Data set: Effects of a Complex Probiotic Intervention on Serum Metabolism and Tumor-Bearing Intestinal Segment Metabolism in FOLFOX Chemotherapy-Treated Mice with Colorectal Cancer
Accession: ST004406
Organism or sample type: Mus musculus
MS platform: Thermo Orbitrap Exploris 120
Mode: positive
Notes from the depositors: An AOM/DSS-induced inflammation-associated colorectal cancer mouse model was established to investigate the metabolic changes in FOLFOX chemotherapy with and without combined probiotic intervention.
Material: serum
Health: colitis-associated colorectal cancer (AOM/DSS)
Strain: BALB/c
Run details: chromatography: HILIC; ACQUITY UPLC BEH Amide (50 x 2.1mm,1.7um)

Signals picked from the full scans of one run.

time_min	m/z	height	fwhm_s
3.21	76.072	3.0e5	5
3.21	214.144	6.7e4	6
3.21	482.405	6.5e4	10
3.22	190.107	7.6e5	3
3.22	526.431	7.8e4	10
3.22	685.204	7.5e4	12
3.22	540.447	6.0e4	10
3.22	584.473	6.0e4	10
3.22	686.202	5.5e4	12
3.22	759.223	4.7e4	7
3.22	658.510	4.6e4	10
3.23	152.142	6.5e5	3
3.23	901.229	9.6e4	3
3.23	179.024	8.5e4	4
3.23	570.457	7.6e4	9
3.23	338.342	6.5e4	12
3.23	141.005	5.8e4	11
3.23	282.221	5.5e4	11
3.23	611.185	4.9e4	12
3.23	391.284	4.7e4	11
3.24	168.251	1.7e6	3
3.24	161.198	2.8e5	3
3.24	158.188	2.5e5	4
3.24	83.120	2.3e5	3
3.24	85.136	2.2e5	4
3.24	167.244	2.0e5	3
3.24	123.088	1.6e5	4
3.24	85.135	1.6e5	3
3.24	124.024	1.1e5	12
3.24	205.086	8.0e4	13
3.24	92.037	7.8e4	13
3.24	614.484	6.9e4	9
3.24	170.096	5.3e4	12
3.24	227.162	4.6e4	12
3.24	628.499	4.6e4	9
3.26	148.043	2.0e6	2
3.26	166.086	8.7e5	3
3.26	146.081	1.6e5	3
3.26	283.140	9.5e4	2
3.26	191.081	7.7e4	3
